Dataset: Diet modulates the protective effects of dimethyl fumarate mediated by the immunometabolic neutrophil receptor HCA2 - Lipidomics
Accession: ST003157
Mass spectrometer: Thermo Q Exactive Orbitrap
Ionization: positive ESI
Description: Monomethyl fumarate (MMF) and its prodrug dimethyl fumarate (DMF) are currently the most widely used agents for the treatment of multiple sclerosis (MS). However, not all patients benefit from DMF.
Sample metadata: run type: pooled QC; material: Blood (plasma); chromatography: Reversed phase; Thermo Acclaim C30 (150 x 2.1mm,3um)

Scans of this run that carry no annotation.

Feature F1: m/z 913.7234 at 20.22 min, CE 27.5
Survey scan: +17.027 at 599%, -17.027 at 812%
913.7283 100
91.9487 54
91.9550 30
69.0704 23
497.8754 22
654.6797 22
158.9225 17
95.0866 15

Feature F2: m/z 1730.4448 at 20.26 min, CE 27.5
927.7449 100
901.7286 67
928.7476 65
902.7308 42
645.4890 21
851.7135 20
825.7000 18
623.5023 18
647.5033 13
953.7630 12
852.7238 12
597.4879 11
826.6986 10
601.5238 9

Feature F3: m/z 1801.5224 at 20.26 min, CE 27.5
575.5059 100
601.5201 87
339.2904 41
337.2757 33
203.1798 33
576.5090 31
269.2268 30
625.5228 29
602.5298 28
623.5064 22
313.2748 22
133.1015 19
135.1169 17
263.2369 16

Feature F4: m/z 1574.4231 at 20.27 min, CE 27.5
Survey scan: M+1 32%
522.4617 100
521.4585 94
495.4418 89
496.4454 86
523.4666 59
549.4902 59
550.4951 58
578.5212 51
524.4784 45
497.4488 42
551.5010 42
579.5305 33
577.5186 31
525.4821 20

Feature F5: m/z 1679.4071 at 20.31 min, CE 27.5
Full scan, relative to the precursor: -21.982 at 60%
901.7319 100
927.7480 89
928.7484 73
902.7289 66
575.4985 39
576.5092 34
549.4880 27
645.4896 26
550.4945 24
574.4937 24
601.5237 23
577.5175 23
602.5285 22
597.4879 21

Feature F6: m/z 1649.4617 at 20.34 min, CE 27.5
601.5213 100
575.5057 80
599.5048 50
602.5243 45
576.5086 38
549.4891 35
495.4422 29
573.4902 28
547.4736 25
600.5079 24
521.4564 21
523.4727 19
263.2378 19
550.4908 14

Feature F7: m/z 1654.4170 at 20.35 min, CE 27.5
903.7454 100
904.7468 93
877.7285 77
878.7321 65
851.7145 37
852.7139 35
799.6821 27
825.7003 24
826.6973 23
621.4863 21
623.5031 21
597.4832 19
624.5005 16
800.6816 15

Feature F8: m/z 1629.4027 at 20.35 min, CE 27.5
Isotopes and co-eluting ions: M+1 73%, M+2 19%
878.7323 100
877.7305 100
851.7119 37
852.7164 34
597.4886 19
799.6822 18
825.7031 17
575.5073 15
774.6761 15
773.6729 14
621.4937 14
826.6989 14
800.6902 13
598.4940 12

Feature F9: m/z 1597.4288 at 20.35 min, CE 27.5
575.5053 100
549.4910 89
576.5081 82
523.4737 78
547.4773 77
573.4931 73
495.4420 65
524.4756 55
550.4935 50
548.4786 49
521.4578 43
592.8646 35
551.5132 34
211.2065 33

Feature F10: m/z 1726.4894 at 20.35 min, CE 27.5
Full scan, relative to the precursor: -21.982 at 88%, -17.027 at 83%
575.5056 100
601.5181 51
599.5029 44
549.4913 20
573.4904 20
239.0951 19
299.0637 17
576.5118 16
225.0434 16
263.2377 16
313.2740 12
337.2740 12
135.1171 12
360.0329 12

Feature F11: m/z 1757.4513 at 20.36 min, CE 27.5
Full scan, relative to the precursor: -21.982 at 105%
602.5237 100
601.5170 95
600.5092 71
576.5082 58
603.5282 50
599.5056 46
575.5057 46
877.7297 38
901.7294 36
577.5115 34
902.7332 22
903.7466 18
263.2379 18
604.5286 17

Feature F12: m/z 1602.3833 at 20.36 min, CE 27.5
851.7132 100
825.7051 38
1174.3549 15
773.6635 13
745.1661 12
575.5000 12
571.4776 12
501.4628 11
231.0596 11
385.6648 10
327.4667 10
385.1837 10
239.4310 9
203.2195 9

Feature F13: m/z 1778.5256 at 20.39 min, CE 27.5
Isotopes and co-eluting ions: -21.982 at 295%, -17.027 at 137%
575.5052 100
601.5197 54
599.5056 53
576.5093 38
263.2382 16
649.5182 15
337.2749 13
625.5249 13
123.1174 11
339.2908 11
602.5271 11
600.5122 11
135.1167 9
245.2271 8

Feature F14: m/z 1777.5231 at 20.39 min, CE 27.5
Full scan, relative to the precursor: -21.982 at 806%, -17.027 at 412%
575.5051 100
599.5054 32
601.5200 26
649.5244 14
625.5241 11
337.2757 8
123.1166 8
263.2375 7
135.1170 7
339.2901 6
295.2426 6
623.5051 6
133.1011 6
573.4895 5

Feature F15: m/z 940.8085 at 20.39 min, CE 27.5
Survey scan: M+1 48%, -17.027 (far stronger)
91.9516 100
264.2697 41
388.1839 12
123.0456 11
244.8091 11
267.7918 11
266.8203 10

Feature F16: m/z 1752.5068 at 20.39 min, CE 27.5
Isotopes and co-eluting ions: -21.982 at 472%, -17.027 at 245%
575.5050 100
599.5023 70
601.5201 56
576.5134 29
549.4923 20
263.2393 16
831.3335 14
337.2758 13
203.1798 12
313.2784 11
509.6714 10
123.1168 10
121.1021 10
133.1016 9

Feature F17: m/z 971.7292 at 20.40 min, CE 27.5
903.7437 100
623.5029 17
91.9531 14
601.5179 13
621.4839 11
599.5035 8
95.0859 4
397.2614 3
157.1659 3
244.0186 3
350.3682 3

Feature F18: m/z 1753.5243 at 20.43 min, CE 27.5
601.5208 100
599.5055 96
575.5052 82
600.5091 31
602.5240 30
576.5082 23
263.2376 21
121.1016 10
135.1172 10
123.1172 10
245.2270 8
265.2535 8
573.4885 8
337.2744 7

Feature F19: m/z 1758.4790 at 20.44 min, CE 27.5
903.7443 100
877.7288 84
904.7476 57
878.7314 46
621.4875 21
623.5028 21
597.4862 13
599.5052 12
601.5204 11
575.5053 9
622.4918 7
624.5067 7
602.5248 5
598.4917 4

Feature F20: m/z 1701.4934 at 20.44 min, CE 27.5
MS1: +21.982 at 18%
575.5054 100
599.5065 55
576.5080 35
601.5202 34
573.4910 33
549.4885 29
600.5091 19
263.2379 19
547.4734 12
574.4956 11
123.1167 10
602.5241 10
550.4960 10
121.1010 9

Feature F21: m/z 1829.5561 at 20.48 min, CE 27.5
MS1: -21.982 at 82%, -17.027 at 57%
601.5211 100
603.5366 55
577.5200 51
649.5236 37
339.2899 33
599.5074 32
135.1177 31
602.5278 31
575.5042 30
627.5347 28
625.5211 25
265.2529 24
604.5395 16
263.2376 15

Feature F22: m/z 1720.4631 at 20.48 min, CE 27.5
903.7401 100
904.7368 84
877.7200 77
878.7343 52
839.7158 50
865.7333 46
866.7314 32
623.5095 32
621.4843 22
575.5015 22
599.5102 21
1108.0881 20
378.5134 18
221.0830 18

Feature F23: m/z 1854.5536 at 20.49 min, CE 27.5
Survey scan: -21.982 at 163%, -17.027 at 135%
904.7518 100
903.7496 86
577.5209 79
649.5256 67
603.5387 54
602.5303 49
1831.9908 48
1730.2281 44
754.1839 42
149.1326 40
339.2916 36
242.2990 33
135.1170 32
133.1016 27

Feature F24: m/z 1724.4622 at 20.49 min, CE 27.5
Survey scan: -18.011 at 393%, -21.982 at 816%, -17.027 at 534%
1527.4200 100
1401.9828 77
714.8839 67
610.5545 66
395.9533 61
343.2439 58
296.1692 56
206.4333 52
189.5568 49
132.9604 47
198.4753 46
154.0525 43
148.6936 41

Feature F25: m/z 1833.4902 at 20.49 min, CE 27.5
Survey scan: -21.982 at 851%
927.7425 100
928.7482 52
599.5060 21
601.5196 19
953.7635 17
602.5264 15
603.5316 14
671.4980 13
627.5393 10
626.5316 9
135.1173 7
485.7270 7
232.7390 6
205.3044 6

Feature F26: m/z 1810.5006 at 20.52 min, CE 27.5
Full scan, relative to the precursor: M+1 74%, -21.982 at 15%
929.7576 100
928.7470 76
903.7423 74
954.7679 59
927.7456 50
953.7592 35
955.7715 35
904.7488 33
623.5049 21
877.7205 21
599.5081 16
878.7233 15
671.5050 15
672.5072 14

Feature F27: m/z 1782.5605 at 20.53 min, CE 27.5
927.7445 100
877.7277 34
599.5048 29
601.5190 25
602.5280 25
600.5078 18
575.5040 18
577.5210 14
603.5316 13
576.5126 11
671.5067 11
597.4877 10
645.4928 9
627.5333 7

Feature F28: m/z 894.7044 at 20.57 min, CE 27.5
91.9515 100
264.2689 94
265.2740 79
81.0703 42
121.1017 38
85.1018 33
578.5278 33
273.2179 33
95.0859 32
316.2597 31

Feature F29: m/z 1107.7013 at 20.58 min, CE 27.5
90.9769 100
158.9649 77
91.9540 36
226.9527 23
91.9478 23
219.1754 17
462.0113 14
717.1043 14
182.9010 13
309.9364 12
316.8033 12

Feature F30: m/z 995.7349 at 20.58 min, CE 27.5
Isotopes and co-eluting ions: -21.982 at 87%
91.9513 100
927.7316 83
135.1172 40
205.1365 36
95.0857 35

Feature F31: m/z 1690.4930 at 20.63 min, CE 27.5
877.7316 100
878.7330 66
834.7689 32
1260.6447 20
735.9308 19
1426.8059 18
621.4871 17
527.9930 16
283.1811 13
181.9844 12
182.1469 11
180.6129 10
149.2538 10

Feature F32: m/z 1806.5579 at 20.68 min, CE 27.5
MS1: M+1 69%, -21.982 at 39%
603.5389 100
577.5262 84
339.2921 76
625.5216 56
578.5283 49
203.1808 48
1664.9752 37
269.2266 36
265.2547 35
313.2743 31
575.5079 31
604.5432 30
1511.7512 28
171.1179 28

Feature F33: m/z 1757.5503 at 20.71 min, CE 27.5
601.5209 100
603.5366 77
575.5057 60
577.5201 28
265.2537 18
339.2910 13
604.5410 10
121.1017 10
135.1174 10
578.5247 10
576.5095 8
549.4898 7
149.1330 7
263.2379 7

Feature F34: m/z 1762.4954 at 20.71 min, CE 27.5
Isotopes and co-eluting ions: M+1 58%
905.7600 100
879.7444 75
930.7640 24
623.5031 21
929.7589 15
603.5361 15
625.5190 14
904.7476 14
601.5213 13
597.4875 10
903.7428 8
575.5051 8
931.7662 7
604.5363 7

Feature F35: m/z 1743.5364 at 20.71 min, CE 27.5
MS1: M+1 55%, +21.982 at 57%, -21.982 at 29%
930.7626 100
929.7667 70
931.7754 31
577.5226 29
589.5255 17
625.5256 16
575.5008 16
601.5224 15
563.5009 13
431.4426 12
305.6481 11
350.0253 11
514.8483 10
376.7242 10

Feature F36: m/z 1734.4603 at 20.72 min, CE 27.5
602.5243 100
603.5327 90
601.5206 89
576.5086 78
575.5053 67
577.5173 66
604.5393 66
578.5234 51
265.2534 26
549.4894 25
605.5432 24
550.4916 24
903.7445 22
579.5259 18

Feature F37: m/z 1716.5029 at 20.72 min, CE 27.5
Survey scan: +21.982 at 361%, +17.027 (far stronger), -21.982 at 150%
602.5254 100
603.5303 81
604.5384 59
601.5184 55
903.7427 45
905.7602 40
571.5518 38
605.5436 32
572.5582 23
570.5509 23
904.7526 23
833.7496 15
623.5084 15
524.4772 12

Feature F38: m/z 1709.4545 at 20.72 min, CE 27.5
577.5159 100
576.5090 89
578.5222 86
603.5306 78
602.5250 78
575.5055 67
604.5380 55
550.4927 54
601.5217 49
579.5273 47
549.4901 38
605.5427 30
551.4971 29
879.7441 23

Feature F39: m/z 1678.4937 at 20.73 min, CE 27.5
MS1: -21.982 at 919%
575.5048 100
577.5212 95
549.4878 90
601.5212 46
523.4739 39
603.5372 21
123.1172 17
1146.1713 15
265.2543 15
835.7428 15
1008.2181 13
404.1276 12
616.9150 12
355.8460 12

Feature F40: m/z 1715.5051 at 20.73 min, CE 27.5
602.5247 100
603.5313 87
601.5211 73
604.5390 49
570.5506 38
571.5543 37
605.5466 24
903.7508 18
265.2531 17
523.4741 16
881.7548 14
524.4792 14
572.5565 14
121.1010 12

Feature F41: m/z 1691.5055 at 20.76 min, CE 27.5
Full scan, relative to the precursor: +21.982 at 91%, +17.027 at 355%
879.7441 100
880.7480 66
834.7587 30
835.7595 21
623.5029 11
597.4883 11
575.5071 7
592.5257 7
599.5043 7
577.5191 7
601.5195 6
570.5510 5
598.4957 4
600.5073 4

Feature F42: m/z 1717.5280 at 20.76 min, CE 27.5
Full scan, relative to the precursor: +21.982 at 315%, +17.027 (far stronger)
905.7593 100
834.7548 25
623.5034 16
603.5347 9
601.5241 9
625.5202 6
602.5269 5
906.7672 5
592.5380 4
605.5398 4
265.2544 4
1568.7594 4
1159.7227 3
135.1170 3

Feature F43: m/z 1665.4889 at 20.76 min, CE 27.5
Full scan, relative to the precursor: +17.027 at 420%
853.7288 100
834.7574 62
592.5311 14
597.4901 11
570.5505 10
575.5054 9
854.7333 8
549.4865 5
833.7650 5
571.5559 4
1180.5651 4
571.4731 4
1652.4554 4
477.3876 4

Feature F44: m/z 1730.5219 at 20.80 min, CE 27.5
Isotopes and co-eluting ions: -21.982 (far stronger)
601.5236 100
575.5068 77
577.5223 72
603.5439 25
551.5060 16
239.2377 14
1264.7776 13
326.8579 10
400.4885 10
279.2439 9
277.9919 9
296.4061 9
197.6773 8
163.1486 8

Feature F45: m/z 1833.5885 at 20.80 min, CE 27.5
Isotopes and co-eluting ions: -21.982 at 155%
603.5382 100
601.5246 63
880.7473 37
906.7667 37
577.5226 37
339.2886 33
651.5435 26
629.5488 24
265.2541 21
1102.7135 18
477.3965 17
420.1377 17
135.1173 15
445.1523 15

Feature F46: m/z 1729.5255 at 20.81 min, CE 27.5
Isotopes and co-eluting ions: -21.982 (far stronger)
577.5181 100
575.5064 40
549.4879 34
1188.4703 32
551.5084 31
603.5289 28
489.5989 23
281.1937 21
232.5243 17

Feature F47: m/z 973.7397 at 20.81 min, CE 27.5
905.7593 100
91.9484 13
623.5045 12
625.5186 10
91.9544 9
603.5294 8
601.5220 7
288.1887 6
203.8081 6
474.8242 6
153.1680 6
251.7208 5
199.9204 5
159.1968 5

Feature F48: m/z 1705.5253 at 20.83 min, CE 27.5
575.5055 100
577.5211 63
601.5208 58
576.5085 39
578.5244 23
551.5056 23
602.5248 23
549.4894 21
603.5363 15
239.2377 11
552.5087 10
265.2540 10
550.4922 9
263.2375 9

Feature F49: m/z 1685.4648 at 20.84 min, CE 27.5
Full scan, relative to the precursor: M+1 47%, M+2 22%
879.7446 100
853.7273 96
880.7469 83
854.7322 62
827.7116 45
905.7593 35
828.7134 30
906.7615 30
597.4883 25
623.5023 19
575.5056 17
599.5024 14
577.5206 13
601.5212 13

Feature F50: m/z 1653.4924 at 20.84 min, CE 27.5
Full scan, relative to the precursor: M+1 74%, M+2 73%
575.5059 100
577.5201 81
601.5211 50
523.4744 46
549.4909 41
551.5045 39
239.2379 17
495.4438 12
313.2745 10
579.5332 9
265.2539 7
603.5361 7
123.1170 6
263.2373 6

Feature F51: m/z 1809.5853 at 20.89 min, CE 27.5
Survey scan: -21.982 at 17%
603.5364 100
601.5211 70
627.5358 34
577.5213 34
604.5402 30
339.2901 28
653.5526 27
629.5519 25
599.5064 23
135.1174 19
602.5272 19
265.2526 18
575.5046 18
578.5250 14

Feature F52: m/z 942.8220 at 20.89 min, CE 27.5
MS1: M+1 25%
264.2692 100
91.9542 55
91.9482 38
97.1019 27
729.4465 24
413.6632 23
564.7466 23
176.1524 22
180.1512 21

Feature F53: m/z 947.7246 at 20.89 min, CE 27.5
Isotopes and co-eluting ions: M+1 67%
879.7435 100
91.9487 10
623.5010 9
599.5037 9
597.4850 9
601.5196 7
575.5017 6
81.0703 4
67.0544 4
603.5554 3
83.0854 3
249.9154 3
135.1171 3
93.0704 3

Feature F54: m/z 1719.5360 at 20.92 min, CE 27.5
577.5226 100
601.5228 81
575.5039 74
563.5054 70
578.5233 51
603.5369 46
589.5234 35
576.5128 28
564.5140 26
602.5314 24
604.5427 19
591.5395 16
135.1170 16
265.2534 16

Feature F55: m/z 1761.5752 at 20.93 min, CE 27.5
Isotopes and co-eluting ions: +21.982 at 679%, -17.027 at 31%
603.5333 100
578.5257 79
604.5404 68
879.7443 67
905.7603 66
577.5235 66
602.5258 66
601.5227 64
579.5300 56
576.5099 54
605.5443 33
575.5112 33
1345.3107 29
848.7596 24

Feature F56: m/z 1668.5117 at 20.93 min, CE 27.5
905.7571 100
931.7758 66
577.5218 51
575.5072 39
1064.9155 38
713.4405 35
549.4854 34
539.7031 32
396.3270 31
315.5442 31
175.4540 25
163.7754 24
134.3097 23
168.7205 22

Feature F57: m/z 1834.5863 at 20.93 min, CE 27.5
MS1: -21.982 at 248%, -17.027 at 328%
603.5410 100
577.5253 94
339.2894 79
952.3960 64
264.5835 63
382.5443 56
375.0611 55
265.2521 53
225.1426 51
193.9683 43
191.6111 39
162.7671 38
161.7137 37
129.0702 34

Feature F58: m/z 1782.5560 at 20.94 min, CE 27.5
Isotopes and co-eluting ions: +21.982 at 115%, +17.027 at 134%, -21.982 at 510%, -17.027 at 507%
1034.6624 100
1106.8508 94
812.9028 77
266.3675 59
174.1279 57
136.4496 52
141.5520 47

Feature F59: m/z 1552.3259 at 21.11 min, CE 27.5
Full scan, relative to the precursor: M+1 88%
855.7457 100
599.5007 20
577.5236 13
719.5760 6
573.4859 5
603.5394 5
551.5092 5
736.6801 4
520.3590 4
424.3928 4
396.1523 3
378.6194 3
201.9696 3
126.1524 2

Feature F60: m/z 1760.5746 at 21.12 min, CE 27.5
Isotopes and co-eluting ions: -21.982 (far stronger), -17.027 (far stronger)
603.5366 100
577.5225 66
605.5538 20
601.5247 13
578.5229 12
579.5380 11
575.5125 11
265.2542 10
135.1165 10
339.2918 9
123.1172 8
1152.4640 7
1494.1888 7
1552.7783 6

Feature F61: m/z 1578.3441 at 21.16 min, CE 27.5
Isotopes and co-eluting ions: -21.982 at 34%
881.7609 100
882.7630 95
599.4985 20
577.5222 16
625.5215 13
578.5231 7
600.5046 7
351.2327 6
881.5922 6
603.5428 5
626.5237 5
967.9285 5
1498.1943 5
526.9916 4

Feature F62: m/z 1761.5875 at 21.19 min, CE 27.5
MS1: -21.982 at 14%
603.5366 100
577.5208 70
604.5399 32
601.5206 23
578.5244 22
605.5510 17
265.2532 15
629.5536 10
575.5054 9
606.5558 8
602.5233 7
121.1016 7
135.1171 7
339.2900 6

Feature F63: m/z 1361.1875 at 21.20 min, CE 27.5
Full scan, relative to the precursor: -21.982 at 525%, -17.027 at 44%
369.3521 100
1112.7966 25
1203.1838 25
786.5696 24
373.3960 23
952.1136 23
767.3763 23
594.4926 22
1132.9171 21
161.1328 20

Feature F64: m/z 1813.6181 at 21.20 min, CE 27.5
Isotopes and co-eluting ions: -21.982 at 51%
603.5390 100
704.8406 99
601.5223 91
577.6816 84
503.9440 79
339.2899 77
361.2925 73
180.6647 62
230.0947 61
152.4099 54
145.3806 48

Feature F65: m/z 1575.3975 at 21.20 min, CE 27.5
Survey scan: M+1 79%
603.5370 100
601.5204 24
605.5518 18
577.5263 12
265.2529 10
629.5543 10
339.2935 9
109.1012 8
968.7471 6
604.5541 6
734.6656 5
398.9962 5
135.1171 5
497.5659 4

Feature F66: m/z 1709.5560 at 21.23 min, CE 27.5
577.5218 100
888.6139 58
603.5388 48
578.5280 42
984.4421 41
277.4963 34
213.4799 32
135.5390 26
133.1294 25
143.3553 23

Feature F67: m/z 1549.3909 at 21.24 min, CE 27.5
577.5214 100
603.5374 60
575.5083 13
265.2534 10
579.5385 10
109.1012 6
239.2367 5
1073.9958 4
121.1012 4
785.8054 4
135.1173 3
551.7837 3
123.1165 3
483.9264 3

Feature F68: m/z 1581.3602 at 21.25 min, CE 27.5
907.7759 100
908.7864 91
307.9597 20
499.2878 19
190.5908 16
168.8021 14
182.5374 13
175.9597 13
139.6977 12
144.1087 11

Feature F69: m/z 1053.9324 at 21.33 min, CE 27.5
184.0740 100
91.9539 11
91.9477 7
125.0011 5
780.7033 4
169.9586 4
387.1964 4
672.2386 4
645.9772 4
689.6268 4
206.8729 3
434.0821 3
78.0221 3

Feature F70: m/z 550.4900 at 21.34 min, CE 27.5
91.9533 100
71.0859 99
93.0369 83
57.0705 82
85.1019 74
83.0860 74
447.1161 69
109.1021 68
95.0857 67
227.1305 57

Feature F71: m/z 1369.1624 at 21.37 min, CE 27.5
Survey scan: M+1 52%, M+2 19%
695.5761 100
696.5796 91
327.2304 85
328.2334 25
369.3522 7
370.3562 4
147.1178 3
696.7042 3
135.1172 3
95.0860 2
109.1016 2

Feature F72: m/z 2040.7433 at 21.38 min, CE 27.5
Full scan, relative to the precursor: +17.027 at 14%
695.5763 100
327.2303 40
696.5798 24
328.2348 4
369.3538 4
370.3567 3

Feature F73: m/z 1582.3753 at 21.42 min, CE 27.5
909.7910 100
910.7939 97
884.7820 33
883.7757 32
627.5325 19
605.5439 13
628.5353 13
599.5051 9
603.5421 6
625.5205 6
606.5557 5
653.5536 4
1238.2485 4
577.5179 4

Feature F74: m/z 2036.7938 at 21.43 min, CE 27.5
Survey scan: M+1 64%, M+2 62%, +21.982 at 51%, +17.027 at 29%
369.3541 100
1834.9178 59
1674.4913 57
362.2065 49
364.3606 47
900.6647 46
258.7760 39
168.2765 29
151.4096 26

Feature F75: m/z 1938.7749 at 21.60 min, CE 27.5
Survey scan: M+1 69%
369.3528 100
370.3558 15
161.1330 11
147.1173 10
135.1173 6
243.2111 6
175.1487 6
149.1330 4
259.2424 4
203.1800 4
215.1803 4
189.1644 3
233.2271 3
287.2741 3

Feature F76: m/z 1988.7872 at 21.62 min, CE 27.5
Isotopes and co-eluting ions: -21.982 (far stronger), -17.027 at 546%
369.3525 100
161.1335 10
750.2520 9
369.3912 8
349.3740 8
515.2823 7
243.2128 7
370.3590 7
355.6718 6
224.0051 6
147.1174 6
229.4482 6
138.0581 6
147.7962 5

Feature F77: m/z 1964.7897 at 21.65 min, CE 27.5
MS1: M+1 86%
369.3528 100
370.3560 13
161.1330 10
147.1173 10
135.1173 6
243.2114 6
175.1487 6
215.1801 4
233.2271 4
149.1329 4
203.1800 4
287.2740 4
259.2428 4
189.1643 3

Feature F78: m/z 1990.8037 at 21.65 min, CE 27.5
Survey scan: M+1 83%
369.3527 100
370.3559 15
161.1330 10
147.1173 9
243.2115 6
175.1486 5
259.2431 4
149.1330 4
189.1645 4
287.2736 4
257.2269 4
203.1802 4
233.2271 3
215.1800 3

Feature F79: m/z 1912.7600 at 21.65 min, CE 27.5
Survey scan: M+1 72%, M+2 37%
369.3528 100
370.3559 15
147.1173 10
161.1330 9
135.1173 7
243.2110 6
175.1487 5
233.2264 4
149.1327 4
203.1806 4
259.2431 4
257.2280 4
215.1793 4
287.2731 4

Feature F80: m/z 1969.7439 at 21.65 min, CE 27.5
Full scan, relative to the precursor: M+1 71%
671.5764 100
303.2304 34
672.5801 30
369.3525 12
697.5924 10
370.3560 8
329.2457 5
698.6008 4
371.3600 3
161.1326 3
304.2338 2
147.1167 2

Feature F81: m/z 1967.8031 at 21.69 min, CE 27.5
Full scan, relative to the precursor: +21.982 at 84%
369.3527 100
370.3556 47
383.3690 14
161.1330 14
147.1173 13
135.1173 11
371.3630 10
243.2119 10
175.1488 9
149.1330 8
384.3731 6
233.2276 5
203.1806 5
215.1807 5

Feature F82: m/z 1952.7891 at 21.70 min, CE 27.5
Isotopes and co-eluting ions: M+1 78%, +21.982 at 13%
369.3525 100
370.3569 13
161.1331 13
147.1171 10
383.3681 6
135.1167 6
175.1481 6
243.2109 6
149.1325 5
233.2269 5
203.1795 5
189.1638 4
257.2261 4
217.1953 3

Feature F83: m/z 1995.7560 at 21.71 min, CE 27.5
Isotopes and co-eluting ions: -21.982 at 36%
697.5918 100
671.5754 80
329.2453 33
369.3539 33
698.5943 31
370.3554 25
303.2304 24
672.5798 23
397.3839 16
147.1168 11
398.3853 10
383.3678 9
695.5814 9
161.1325 8

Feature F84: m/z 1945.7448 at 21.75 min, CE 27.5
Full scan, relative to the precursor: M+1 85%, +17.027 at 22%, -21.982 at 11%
671.5777 100
303.2310 45
672.5777 28
697.5978 22
685.5919 20
699.6105 15
673.5884 13
698.6017 12
329.2462 10
1821.6465 10
370.3573 10
659.5851 9
369.3531 9
239.0961 8

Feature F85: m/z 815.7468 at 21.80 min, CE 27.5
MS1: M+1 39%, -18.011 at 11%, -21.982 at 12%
815.7444 100
91.9486 62
91.9548 52
184.0739 35
509.7062 31
657.7609 27
495.1222 26
300.3367 26
78.0186 21

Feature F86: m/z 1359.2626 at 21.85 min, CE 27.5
369.3530 100
686.6096 53
1201.4468 50
789.6045 48
161.1328 46
941.9268 46
216.9737 45
269.8760 44
228.9248 43
301.8517 41
304.3653 41

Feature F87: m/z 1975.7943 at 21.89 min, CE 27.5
673.5914 100
369.3526 63
305.2458 41
674.5951 25
370.3557 21
371.3588 10
161.1330 8
147.1173 8
243.2111 4
175.1487 4
287.2737 3
149.1331 3
306.2491 3
259.2434 3

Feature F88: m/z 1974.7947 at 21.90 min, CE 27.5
369.3527 100
370.3559 88
673.5915 77
371.3594 34
305.2460 26
161.1329 18
147.1173 16
175.1485 9
243.2119 8
149.1330 6
162.1364 6
148.1205 6
259.2428 6
189.1640 6

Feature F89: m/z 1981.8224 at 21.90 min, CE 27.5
369.3528 100
370.3560 91
673.5921 59
371.3594 36
680.6356 29
305.2458 18
147.1171 16
161.1331 14
312.2906 9
175.1489 9
243.2115 8
149.1331 8
162.1362 7
203.1804 6

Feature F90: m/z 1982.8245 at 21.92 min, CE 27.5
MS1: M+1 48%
673.5920 100
369.3526 56
680.6356 48
305.2458 40
674.5953 31
370.3560 25
312.2894 17
681.6365 12
371.3583 11
147.1173 8
161.1327 7
149.1327 4
243.2119 4
175.1485 4

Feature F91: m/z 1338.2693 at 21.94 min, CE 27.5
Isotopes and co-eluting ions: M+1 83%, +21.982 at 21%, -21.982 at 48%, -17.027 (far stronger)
680.6359 100
312.2890 60
369.3521 31
673.5877 27
370.3539 13
1081.5813 12
113.1391 12
350.3737 12
502.8976 12
718.1391 10
214.1900 10
